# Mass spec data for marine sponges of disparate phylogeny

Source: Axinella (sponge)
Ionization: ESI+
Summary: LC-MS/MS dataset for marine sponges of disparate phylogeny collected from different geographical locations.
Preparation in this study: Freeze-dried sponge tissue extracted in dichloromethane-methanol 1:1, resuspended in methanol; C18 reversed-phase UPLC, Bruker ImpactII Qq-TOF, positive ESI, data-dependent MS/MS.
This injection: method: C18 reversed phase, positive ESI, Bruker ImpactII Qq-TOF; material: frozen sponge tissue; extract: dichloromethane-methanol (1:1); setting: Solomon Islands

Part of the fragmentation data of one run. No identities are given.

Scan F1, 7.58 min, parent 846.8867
strong (>30%): 433.181 433.682 827.406 846.881
medium (5-30%): 434.181 641.326 799.411 828.408

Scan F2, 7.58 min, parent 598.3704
strong (>30%): 369.326
medium (5-30%): 192.175 370.329
weak (<5%): 227.101 284.124 302.150 371.335

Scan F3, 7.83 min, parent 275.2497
strong (>30%): 88.076 275.248

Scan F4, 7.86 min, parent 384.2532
strong (>30%): 272.259 384.251
medium (5-30%): 254.248 273.262
weak (<5%): 95.087 236.238 255.232

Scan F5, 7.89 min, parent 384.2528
strong (>30%): 272.258 384.251
medium (5-30%): 95.086 254.249 255.232 273.262
weak (<5%): 81.070 109.101 173.938 249.851

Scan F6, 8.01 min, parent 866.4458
strong (>30%): 866.441
medium (5-30%): 441.707 442.209 863.434 863.934
weak (<5%): 340.187 864.430

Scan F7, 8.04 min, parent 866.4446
strong (>30%): 866.441
medium (5-30%): 340.186 441.708 442.210 863.432 863.935
weak (<5%): 245.128 864.438

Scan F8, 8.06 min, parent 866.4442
strong (>30%): 866.443
medium (5-30%): 441.708 442.210 863.432 863.938
weak (<5%): 864.433

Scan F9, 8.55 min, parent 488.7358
strong (>30%): 466.721 488.734
medium (5-30%): 130.065 452.724 467.223 467.725

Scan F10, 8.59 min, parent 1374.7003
strong (>30%): 960.493 961.496
medium (5-30%): 962.499
weak (<5%): 963.503

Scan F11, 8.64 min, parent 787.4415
strong (>30%): 403.709 404.210 787.438
medium (5-30%): 404.711 768.464 769.467

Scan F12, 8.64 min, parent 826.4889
strong (>30%): 300.289 412.281
medium (5-30%): 282.279 301.293 413.284
weak (<5%): 283.264 411.694 414.288

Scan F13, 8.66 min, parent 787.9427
strong (>30%): 403.710 404.211 787.940
medium (5-30%): 324.226 404.712 768.465 769.467

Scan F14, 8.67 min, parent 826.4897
strong (>30%): 300.290 412.282
medium (5-30%): 282.279 301.293 413.285
weak (<5%): 411.695 414.288

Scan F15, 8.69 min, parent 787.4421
strong (>30%): 403.710 404.211 787.438
medium (5-30%): 404.713 768.467 769.468

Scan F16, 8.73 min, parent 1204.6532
strong (>30%): 790.448 791.451
medium (5-30%): 792.456
weak (<5%): 768.463 769.466 793.454

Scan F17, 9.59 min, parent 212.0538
strong (>30%): 109.011 212.053

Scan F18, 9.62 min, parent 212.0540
strong (>30%): 109.011 212.053

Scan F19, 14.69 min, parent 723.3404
strong (>30%): 723.340
medium (5-30%): 184.073 423.191
weak (<5%): 104.106 323.138

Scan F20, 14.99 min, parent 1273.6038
strong (>30%): 581.243 637.306 638.309
medium (5-30%): 582.246 639.311 1273.603
weak (<5%): 525.180 583.250

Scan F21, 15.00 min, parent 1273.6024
strong (>30%): 637.306 638.309
medium (5-30%): 581.243 639.311 1273.603
weak (<5%): 582.247

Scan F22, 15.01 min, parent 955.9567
strong (>30%): 637.306 638.309
medium (5-30%): 581.243 582.247 639.312
weak (<5%): 525.181

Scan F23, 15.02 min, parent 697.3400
strong (>30%): 581.243 637.305 638.309 659.287
medium (5-30%): 147.117 184.073 337.024 393.086 525.181 526.184 582.246 639.313
weak (<5%): 239.046 394.090 469.118 583.248 660.292 697.342

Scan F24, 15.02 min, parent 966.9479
strong (>30%): 637.305 638.309 659.287
medium (5-30%): 581.243 582.246 639.312 654.332 655.336 660.291 966.948
weak (<5%): 661.295

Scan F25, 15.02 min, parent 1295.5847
strong (>30%): 637.307 659.289 660.292
medium (5-30%): 638.311 639.311 654.333 661.294 1295.587
weak (<5%): 581.244 655.337 677.226 677.299 977.439

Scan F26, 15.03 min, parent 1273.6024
strong (>30%): 637.306 638.309
medium (5-30%): 581.243 639.311 1273.603
weak (<5%): 582.247

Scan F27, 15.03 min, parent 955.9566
strong (>30%): 637.306 638.309
medium (5-30%): 581.243 582.247 639.312
weak (<5%): 525.181

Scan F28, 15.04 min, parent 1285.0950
strong (>30%): 637.306 638.309 659.288
medium (5-30%): 581.244 639.313 654.331 660.291
weak (<5%): 503.446 582.249 655.336 661.293 1273.608 1274.610

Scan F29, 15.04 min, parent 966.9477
strong (>30%): 637.306 638.309 659.288
medium (5-30%): 581.244 582.245 639.313 654.333 655.336 660.291 966.951
weak (<5%): 661.295

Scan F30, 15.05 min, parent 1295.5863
strong (>30%): 637.306 659.288 660.292
medium (5-30%): 638.310 639.313 654.333 661.295 1295.587
weak (<5%): 581.243 655.336 677.228 677.299 975.459 977.938

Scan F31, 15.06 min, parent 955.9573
strong (>30%): 637.306 638.309
medium (5-30%): 581.243 582.247 639.312
weak (<5%): 525.181

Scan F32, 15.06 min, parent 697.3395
strong (>30%): 581.244 637.306 638.310 659.288
medium (5-30%): 147.117 184.073 337.024 393.086 525.181 526.186 582.247 639.314 660.295
weak (<5%): 239.046 394.089 469.117

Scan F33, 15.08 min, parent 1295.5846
strong (>30%): 637.306 659.288 660.292
medium (5-30%): 638.310 639.312 654.332 661.294 1295.585
weak (<5%): 655.338 677.298

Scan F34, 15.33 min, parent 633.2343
strong (>30%): 546.226 633.234
medium (5-30%): 487.212 497.197 498.204 499.207 501.228 502.234 547.229
weak (<5%): 337.023 393.086 470.209 486.205 500.217 503.237 514.202 548.231

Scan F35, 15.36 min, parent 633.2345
strong (>30%): 546.226 633.234
medium (5-30%): 487.212 497.197 498.204 499.207 501.228 502.235 547.230
weak (<5%): 337.023 443.221 470.209 471.214 474.207 483.182 486.203 488.216 500.217 503.238 514.199 529.222 548.233 581.244

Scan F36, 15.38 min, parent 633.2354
strong (>30%): 498.204 546.226 633.233
medium (5-30%): 487.211 497.197 499.206 501.228 502.233 547.229
weak (<5%): 470.209 486.203 488.216 500.216 503.238 514.198 548.232

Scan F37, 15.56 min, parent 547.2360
strong (>30%): 376.393
medium (5-30%): 98.984 142.026 155.009 173.020 370.299 377.397 394.404 477.263 503.242 507.379 530.397 532.411 547.233

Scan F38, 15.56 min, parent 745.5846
strong (>30%): 184.072
medium (5-30%): 381.297 382.300 383.303 384.306 566.428 566.929 567.428 742.572 743.577
weak (<5%): 168.077 185.075 267.268 341.304 567.929

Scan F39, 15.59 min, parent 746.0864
strong (>30%): 184.073
medium (5-30%): 185.076 381.296 382.300 383.303 384.308 566.430 566.931 567.430 742.574 743.578
weak (<5%): 168.078 267.268 341.305 387.276 567.931 568.429

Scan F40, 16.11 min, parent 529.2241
strong (>30%): 529.223
medium (5-30%): 441.207 442.212 456.230 457.237
